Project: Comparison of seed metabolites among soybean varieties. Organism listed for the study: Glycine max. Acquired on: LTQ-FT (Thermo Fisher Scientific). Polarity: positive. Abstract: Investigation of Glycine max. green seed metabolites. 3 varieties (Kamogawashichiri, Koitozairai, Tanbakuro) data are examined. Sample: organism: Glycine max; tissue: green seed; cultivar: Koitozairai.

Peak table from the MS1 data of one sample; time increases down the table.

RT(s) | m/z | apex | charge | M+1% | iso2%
383 | 864.321 | 4.9e3 | - | - | -
383 | 543.132 | 3.7e3 | - | - | -
383 | 1065.314 | 2.5e3 | - | - | -
386 | 446.188 | 2.9e3 | - | - | -
386 | 360.131 | 2.4e3 | - | - | -
386 | 685.209 | 2.3e3 | - | - | -
386 | 667.200 | 2.0e3 | - | - | -
386 | 343.132 | 1.5e3 | - | - | -
386 | 343.113 | 1.3e3 | - | - | -
386 | 381.094 | 1.1e3 | - | - | -
386 | 325.128 | 1.1e3 | - | - | -
388 | 342.140 | 3.0e3 | - | - | -
388 | 343.116 | 1.7e3 | - | - | -
388 | 487.150 | 1.3e3 | - | - | -
388 | 1101.781 | 1.2e3 | - | - | -
388 | 378.021 | 1.1e3 | - | - | -
390 | 325.105 | 6.1e3 | 1 | 18 | -
390 | 325.117 | 5.7e3 | - | - | -
390 | 325.099 | 4.9e3 | - | - | -
390 | 325.102 | 3.8e3 | 1 | 28 | -
390 | 325.121 | 3.6e3 | - | - | -
390 | 1369.481 | 3.1e3 | 1 | 59 | -
390 | 523.187 | 2.3e3 | - | - | -
390 | 264.061 | 2.1e3 | - | - | -
390 | 649.250 | 1.7e3 | - | - | -
390 | 343.128 | 1.7e3 | - | - | -
392 | 1027.358 | 5.8e3 | - | - | -
392 | 1117.890 | 2.0e3 | - | - | -
392 | 246.060 | 1.4e3 | - | - | -
392 | 190.538 | 1.2e3 | - | - | -
394 | 264.074 | 5.9e3 | - | - | -
394 | 264.067 | 5.6e3 | - | - | -
394 | 264.068 | 4.4e3 | - | - | -
394 | 264.062 | 4.0e3 | - | - | -
394 | 503.209 | 2.2e3 | - | - | -
394 | 1198.413 | 1.8e3 | - | - | -
394 | 723.145 | 9.1e2 | - | - | -
394 | 235.175 | 8.2e2 | - | - | -
396 | 666.246 | 4.8e3 | - | - | -
396 | 380.038 | 9.6e2 | - | - | -
396 | 264.058 | 9.3e2 | - | - | -
399 | 235.180 | 5.1e3 | - | - | -
399 | 606.188 | 2.7e3 | - | - | -
399 | 1065.312 | 2.4e3 | - | - | -
399 | 703.290 | 1.5e3 | - | - | -
399 | 360.164 | 1.4e3 | - | - | -
399 | 702.199 | 1.4e3 | - | - | -
399 | 180.073 | 1.2e3 | - | - | -
401 | 1044.382 | 6.3e3 | 1 | 47 | -
401 | 360.141 | 3.4e3 | - | - | -
401 | 361.154 | 2.6e3 | - | - | -
401 | 1044.311 | 1.7e3 | - | - | -
401 | 523.207 | 1.5e3 | - | - | -
401 | 723.161 | 1.4e3 | - | - | -
401 | 702.216 | 1.2e3 | - | - | -
401 | 702.248 | 1.1e3 | - | - | -
401 | 249.206 | 9.3e2 | - | - | -
403 | 360.137 | 1.7e3 | - | - | -
403 | 723.218 | 1.6e3 | - | - | -
403 | 723.234 | 1.4e3 | - | - | -
403 | 381.065 | 8.6e2 | - | - | -
406 | 746.330 | 3.9e3 | - | - | -
406 | 360.155 | 3.4e3 | - | - | -
406 | 702.233 | 3.3e3 | - | - | -
406 | 360.159 | 3.0e3 | - | - | -
406 | 702.285 | 2.7e3 | - | - | -
406 | 702.300 | 2.1e3 | - | - | -
408 | 981.475 | 1.9e3 | - | - | -
408 | 383.078 | 1.5e3 | - | - | -
410 | 1102.621 | 1.4e3 | - | - | -
410 | 1139.616 | 1.2e3 | 1 | 91 | -
415 | 175.108 | 5.4e3 | - | - | -
417 | 664.086 | 5.3e3 | - | - | -
417 | 1118.774 | 2.6e3 | - | - | -
417 | 1118.690 | 2.1e3 | - | - | -
417 | 1101.535 | 1.6e3 | - | - | -
419 | 321.085 | 6.0e3 | - | - | -
419 | 492.141 | 3.9e3 | - | - | -
421 | 460.203 | 3.9e3 | - | - | -
421 | 516.197 | 2.2e3 | - | - | -
423 | 1139.701 | 1.4e3 | - | - | -
425 | 381.036 | 9.2e2 | - | - | -
428 | 664.225 | 1.8e3 | - | - | -
428 | 322.100 | 1.8e3 | - | - | -
428 | 1139.617 | 1.3e3 | - | - | -
430 | 322.111 | 2.3e3 | - | - | -
430 | 360.160 | 1.7e3 | - | - | -
430 | 322.114 | 1.5e3 | - | - | -
430 | 235.176 | 1.0e3 | - | - | -
433 | 235.181 | 5.6e3 | - | - | -
433 | 810.374 | 1.6e3 | - | - | -
433 | 376.019 | 1.4e3 | - | - | -
433 | 378.016 | 1.2e3 | - | - | -
433 | 360.132 | 1.2e3 | - | - | -
433 | 322.102 | 1.1e3 | - | - | -
435 | 552.178 | 4.2e3 | - | - | -
435 | 230.991 | 3.8e3 | - | - | -
435 | 210.060 | 2.2e3 | - | - | -
438 | 573.107 | 1.3e3 | - | - | -
438 | 552.190 | 7.2e2 | - | - | -
440 | 210.061 | 6.2e3 | - | - | -
440 | 786.144 | 1.2e3 | - | - | -
440 | 380.042 | 7.9e2 | - | - | -
442 | 423.017 | 4.1e3 | - | - | -
442 | 599.058 | 2.6e3 | - | - | -
442 | 1101.783 | 1.9e3 | 1 | 69 | -
442 | 437.973 | 1.5e3 | - | - | -
442 | 235.176 | 1.1e3 | - | - | -
442 | 236.183 | 1.0e3 | - | - | -
442 | 407.030 | 1.0e3 | - | - | -
442 | 230.994 | 9.0e2 | - | - | -
442 | 230.985 | 8.9e2 | - | - | -
442 | 402.094 | 7.4e2 | - | - | -
445 | 210.062 | 5.3e3 | - | - | -
445 | 402.088 | 5.2e3 | - | - | -
445 | 380.032 | 5.1e3 | - | - | -
445 | 404.035 | 1.3e3 | - | - | -
445 | 210.064 | 1.2e3 | - | - | -
445 | 438.982 | 1.1e3 | - | - | -
445 | 1102.538 | 8.6e2 | - | - | -
445 | 402.078 | 8.1e2 | - | - | -
445 | 210.065 | 8.0e2 | - | - | -
445 | 1103.754 | 7.6e2 | - | - | -
445 | 402.099 | 7.4e2 | - | - | -
448 | 230.990 | 5.5e3 | - | - | -
448 | 1101.745 | 2.1e3 | - | - | -
448 | 1101.614 | 1.6e3 | 1 | 75 | -
448 | 1101.577 | 1.2e3 | - | - | -
448 | 552.156 | 7.8e2 | - | - | -
448 | 230.983 | 7.6e2 | - | - | -
448 | 188.016 | 7.3e2 | - | - | -
450 | 376.019 | 1.3e3 | - | - | -
450 | 249.206 | 1.1e3 | - | - | -
450 | 553.181 | 7.9e2 | - | - | -
455 | 304.151 | 4.0e3 | - | - | -
455 | 906.430 | 2.7e3 | 2 | 99 | -
455 | 378.016 | 1.4e3 | - | - | -
458 | 380.032 | 5.2e3 | - | - | -
458 | 379.039 | 2.2e3 | - | - | -
458 | 609.229 | 1.2e3 | - | - | -
458 | 304.641 | 1.0e3 | - | - | -
458 | 304.154 | 7.6e2 | - | - | -
461 | 304.157 | 7.3e2 | - | - | -
464 | 198.185 | 7.6e2 | - | - | -
466 | 235.181 | 5.8e3 | 1 | 16 | -
466 | 378.016 | 1.4e3 | - | - | -
472 | 235.177 | 9.7e2 | - | - | -
478 | 981.977 | 8.3e2 | - | - | -
481 | 1123.700 | 7.3e2 | - | - | -
484 | 1140.658 | 3.0e3 | - | - | -
487 | 811.920 | 1.6e3 | - | - | -
487 | 609.267 | 1.5e3 | 1 | 25 | -
502 | 376.019 | 1.3e3 | - | - | -
505 | 380.032 | 4.6e3 | - | - | -
505 | 608.271 | 7.2e2 | - | - | -
508 | 378.016 | 1.3e3 | - | - | -
511 | 235.180 | 5.7e3 | - | - | -
514 | 381.036 | 1.0e3 | - | - | -
517 | 540.613 | 1.9e3 | - | - | -
517 | 611.288 | 9.2e2 | - | - | -
519 | 1119.694 | 1.1e3 | - | - | -
522 | 609.267 | 1.4e3 | - | - | -
525 | 405.197 | 9.0e2 | - | - | -
528 | 1494.826 | 7.5e2 | - | - | -
531 | 810.395 | 1.4e3 | 2 | 65 | -
531 | 541.282 | 7.3e2 | - | - | -
534 | 391.284 | 2.3e3 | - | - | -
534 | 249.206 | 1.0e3 | - | - | -
537 | 377.042 | 7.7e2 | - | - | -
540 | 235.181 | 5.8e3 | - | - | -
549 | 391.289 | 1.1e3 | - | - | -
555 | 378.016 | 1.3e3 | - | - | -
567 | 376.019 | 1.1e3 | 1 | 26 | 95
567 | 811.444 | 8.0e2 | - | - | -
570 | 811.921 | 2.0e3 | - | - | -
576 | 810.963 | 1.1e3 | - | - | -
576 | 1139.701 | 8.5e2 | 1 | 72 | -
579 | 810.873 | 1.9e3 | - | - | -
579 | 1147.760 | 9.7e2 | - | - | -
579 | 1139.615 | 8.3e2 | - | - | -
582 | 1139.654 | 4.6e3 | - | - | -
585 | 235.182 | 4.8e3 | - | - | -
588 | 1119.777 | 7.4e2 | - | - | -
593 | 906.430 | 2.2e3 | 2 | 101 | -
593 | 381.036 | 9.2e2 | - | - | -
599 | 609.307 | 1.8e3 | - | - | -
605 | 235.180 | 5.3e3 | - | - | -
605 | 379.039 | 1.6e3 | - | - | -
617 | 469.358 | 9.8e2 | - | - | -
620 | 609.267 | 1.3e3 | - | - | -
620 | 376.019 | 1.2e3 | - | - | -
632 | 376.019 | 1.1e3 | - | - | -
641 | 551.352 | 2.3e3 | 1 | 41 | -
641 | 810.896 | 9.9e2 | - | - | -
644 | 324.207 | 7.8e2 | - | - | -
650 | 378.016 | 1.3e3 | - | - | -
662 | 376.019 | 1.3e3 | - | - | -
665 | 380.032 | 4.4e3 | 1 | 23 | -
668 | 541.281 | 7.5e2 | - | - | -
674 | 322.092 | 1.9e3 | - | - | -
674 | 360.152 | 1.2e3 | - | - | -
676 | 235.181 | 5.4e3 | 1 | 17 | -
676 | 322.100 | 3.4e3 | - | - | -
676 | 322.111 | 3.1e3 | - | - | -
676 | 322.094 | 2.2e3 | - | - | -
676 | 304.150 | 1.2e3 | - | - | -
690 | 810.393 | 1.4e3 | - | - | -
690 | 221.092 | 1.2e3 | - | - | -
693 | 235.180 | 5.5e3 | - | - | -
696 | 1146.757 | 2.1e3 | 1 | 66 | -
696 | 324.207 | 8.1e2 | - | - | -
699 | 304.154 | 5.9e3 | - | - | -
699 | 304.157 | 4.3e3 | - | - | -
699 | 304.144 | 4.3e3 | - | - | -
699 | 235.182 | 4.3e3 | 1 | 26 | -
699 | 666.133 | 2.8e3 | - | - | -
699 | 235.184 | 1.1e3 | - | - | -
699 | 1119.694 | 1.1e3 | - | - | -
699 | 611.287 | 1.0e3 | - | - | -
701 | 380.032 | 4.8e3 | 1 | 8 | -
701 | 1120.731 | 1.8e3 | - | - | -
701 | 474.219 | 1.5e3 | - | - | -
701 | 1118.774 | 1.2e3 | - | - | -
704 | 1119.818 | 9.7e2 | - | - | -
704 | 380.042 | 7.2e2 | - | - | -
707 | 641.192 | 2.9e3 | - | - | -
710 | 810.891 | 7.9e2 | - | - | -
716 | 1139.654 | 4.7e3 | - | - | -
716 | 1123.681 | 1.5e3 | 1 | 74 | -
716 | 1118.637 | 9.6e2 | - | - | -
716 | 377.042 | 8.2e2 | - | - | -
722 | 378.016 | 1.3e3 | - | - | -
722 | 249.206 | 1.1e3 | - | - | -
724 | 376.019 | 1.3e3 | - | - | -
724 | 1139.614 | 8.4e2 | 1 | 98 | -
726 | 321.605 | 4.4e3 | - | - | -
726 | 160.549 | 3.8e3 | - | - | -
726 | 320.595 | 3.4e3 | - | - | -
726 | 492.157 | 2.7e3 | - | - | -
726 | 320.598 | 2.6e3 | - | - | -
726 | 160.546 | 1.6e3 | - | - | -
726 | 1118.597 | 8.0e2 | - | - | -
726 | 1102.581 | 7.8e2 | - | - | -
728 | 160.547 | 4.3e3 | - | - | -
728 | 609.267 | 1.4e3 | - | - | -
728 | 236.184 | 1.1e3 | - | - | -
728 | 378.045 | 1.1e3 | - | - | -
728 | 304.641 | 1.0e3 | - | - | -
728 | 612.209 | 9.0e2 | - | - | -
728 | 1102.539 | 8.4e2 | - | - | -
728 | 610.309 | 7.3e2 | - | - | -
730 | 1119.777 | 8.7e2 | - | - | -
730 | 235.173 | 8.0e2 | - | - | -
732 | 284.099 | 4.8e3 | - | - | -
732 | 235.176 | 9.6e2 | - | - | -
735 | 377.041 | 1.1e3 | - | - | -
738 | 541.281 | 8.0e2 | - | - | -
741 | 323.183 | 2.5e3 | - | - | -
744 | 416.119 | 5.2e3 | - | - | -
744 | 552.355 | 8.9e2 | - | - | -
747 | 608.774 | 8.2e2 | - | - | -
749 | 420.186 | 3.2e3 | - | - | -
749 | 420.193 | 8.1e2 | - | - | -
752 | 266.234 | 7.3e2 | - | - | -
758 | 541.282 | 1.2e3 | - | - | -
761 | 391.285 | 2.2e3 | - | - | -
761 | 810.896 | 9.5e2 | - | - | -
764 | 378.016 | 1.1e3 | - | - | -
767 | 235.181 | 5.5e3 | - | - | -
767 | 611.934 | 3.9e3 | 3 | 101 | -
767 | 1147.760 | 1.1e3 | - | - | -
770 | 1140.658 | 3.2e3 | - | - | -
773 | 360.150 | 9.4e2 | - | - | -
776 | 1123.701 | 8.3e2 | - | - | -
779 | 391.290 | 1.2e3 | - | - | -
785 | 235.176 | 1.2e3 | - | - | -
788 | 1139.700 | 7.3e2 | - | - | -
791 | 235.181 | 5.9e3 | 1 | 17 | -
791 | 284.170 | 1.1e3 | - | - | -
794 | 485.124 | 4.3e3 | 1 | 15 | -
794 | 485.150 | 3.3e3 | - | - | -
794 | 420.186 | 3.1e3 | - | - | -
794 | 485.108 | 3.0e3 | 1 | 18 | -
794 | 438.197 | 2.8e3 | - | - | -
794 | 242.566 | 1.5e3 | - | - | -
794 | 267.144 | 1.0e3 | - | - | -
794 | 1052.484 | 8.6e2 | - | - | -
796 | 235.180 | 6.2e3 | - | - | -
796 | 485.165 | 1.1e3 | - | - | -
799 | 378.016 | 1.2e3 | - | - | -
799 | 324.207 | 8.6e2 | - | - | -
799 | 198.185 | 7.5e2 | - | - | -
802 | 552.143 | 4.2e3 | - | - | -
802 | 348.131 | 1.8e3 | - | - | -
802 | 810.395 | 1.1e3 | 1 | 68 | -
805 | 1119.694 | 1.1e3 | - | - | -
808 | 378.016 | 1.1e3 | - | - | -
811 | 361.077 | 8.3e2 | - | - | -
814 | 499.156 | 2.8e3 | 1 | 29 | -
814 | 245.066 | 1.3e3 | - | - | -
817 | 376.019 | 1.3e3 | - | - | -
817 | 249.206 | 9.8e2 | - | - | -
820 | 540.947 | 2.0e3 | - | - | -
820 | 688.290 | 9.4e2 | - | - | -
820 | 399.187 | 8.9e2 | - | - | -
820 | 1101.825 | 7.8e2 | - | - | -
820 | 608.274 | 7.6e2 | - | - | -
823 | 413.166 | 2.6e3 | - | - | -
823 | 551.854 | 1.6e3 | - | - | -
826 | 1141.660 | 1.3e3 | - | - | -
826 | 405.197 | 7.2e2 | - | - | -
829 | 378.016 | 1.2e3 | - | - | -
835 | 624.261 | 4.4e3 | 2 | 58 | -
835 | 624.274 | 1.1e3 | - | - | -
835 | 1124.681 | 1.0e3 | - | - | -
838 | 378.021 | 1.5e3 | - | - | -
838 | 408.114 | 9.1e2 | - | - | -
838 | 1119.818 | 7.6e2 | - | - | -
840 | 235.181 | 6.3e3 | 1 | 18 | -
840 | 1118.638 | 1.2e3 | - | - | -
840 | 166.085 | 9.6e2 | - | - | -
843 | 311.109 | 2.6e3 | - | - | -
843 | 155.560 | 1.8e3 | - | - | -
843 | 376.019 | 1.3e3 | - | - | -
843 | 405.448 | 8.5e2 | - | - | -
843 | 311.106 | 8.4e2 | - | - | -
845 | 1266.781 | 2.0e3 | - | - | -
845 | 312.119 | 1.1e3 | - | - | -
845 | 294.264 | 7.4e2 | - | - | -
845 | 405.197 | 7.2e2 | - | - | -
847 | 207.113 | 4.2e3 | - | - | -
847 | 166.086 | 3.4e3 | - | - | -
847 | 155.560 | 2.4e3 | - | - | -
847 | 155.561 | 2.2e3 | - | - | -
847 | 556.167 | 1.8e3 | - | - | -
847 | 556.364 | 1.5e3 | - | - | -
847 | 701.204 | 1.2e3 | - | - | -
849 | 621.214 | 1.1e3 | - | - | -
849 | 1119.780 | 8.9e2 | - | - | -
851 | 381.036 | 1.1e3 | - | - | -
851 | 611.287 | 9.9e2 | - | - | -
851 | 1124.699 | 9.9e2 | - | - | -
851 | 311.140 | 7.9e2 | - | - | -
854 | 378.016 | 1.5e3 | - | - | -
859 | 376.124 | 1.4e3 | - | - | -
862 | 485.140 | 1.2e3 | - | - | -
862 | 198.185 | 8.0e2 | - | - | -
865 | 380.032 | 5.8e3 | - | - | -
867 | 610.259 | 9.8e2 | - | - | -
870 | 376.019 | 1.3e3 | - | - | -
870 | 236.184 | 1.3e3 | - | - | -
870 | 1124.680 | 1.2e3 | - | - | -
870 | 405.197 | 8.1e2 | - | - | -
870 | 377.044 | 7.5e2 | - | - | -
873 | 1104.710 | 9.4e2 | - | - | -
876 | 469.354 | 1.8e3 | - | - | -
876 | 540.947 | 1.8e3 | - | - | -
876 | 1119.818 | 8.8e2 | - | - | -
887 | 408.114 | 1.8e3 | - | - | -
887 | 810.895 | 9.8e2 | - | - | -
890 | 294.264 | 8.1e2 | - | - | -
893 | 385.728 | 2.2e3 | - | - | -
893 | 235.173 | 1.1e3 | - | - | -
896 | 379.039 | 2.1e3 | - | - | -
896 | 378.016 | 1.5e3 | - | - | -
896 | 381.036 | 1.0e3 | - | - | -
896 | 1494.879 | 8.3e2 | - | - | -
899 | 304.634 | 1.3e3 | - | - | -
899 | 810.349 | 1.0e3 | - | - | -
902 | 810.828 | 9.3e2 | - | - | -
904 | 773.328 | 5.0e3 | - | - | -
910 | 810.396 | 1.0e3 | - | - | -
913 | 391.087 | 1.9e3 | - | - | -
913 | 609.268 | 1.4e3 | 1 | 26 | -
913 | 373.077 | 9.6e2 | - | - | -
916 | 434.139 | 1.2e3 | - | - | -
916 | 1005.456 | 9.2e2 | - | - | -
916 | 470.357 | 7.8e2 | - | - | -
916 | 610.212 | 7.5e2 | - | - | -
919 | 434.153 | 3.0e3 | - | - | -
919 | 434.173 | 2.5e3 | - | - | -
922 | 198.185 | 7.2e2 | - | - | -
924 | 540.613 | 2.1e3 | 3 | 77 | -
924 | 810.897 | 1.2e3 | - | - | -
924 | 811.444 | 8.1e2 | - | - | -
927 | 1118.813 | 1.4e3 | - | - | -
930 | 1119.728 | 6.1e3 | - | - | -
930 | 378.046 | 1.1e3 | - | - | -
930 | 249.206 | 9.2e2 | - | - | -
930 | 810.850 | 9.0e2 | - | - | -
933 | 357.082 | 1.3e3 | - | - | -
936 | 811.375 | 9.4e2 | - | - | -
936 | 377.044 | 7.3e2 | - | - | -
939 | 380.038 | 9.9e2 | - | - | -
942 | 1118.690 | 1.8e3 | - | - | -
942 | 188.017 | 7.2e2 | - | - | -
945 | 551.854 | 1.5e3 | - | - | -
945 | 1147.761 | 1.1e3 | - | - | -
945 | 1119.636 | 7.4e2 | - | - | -
947 | 391.285 | 2.4e3 | - | - | -
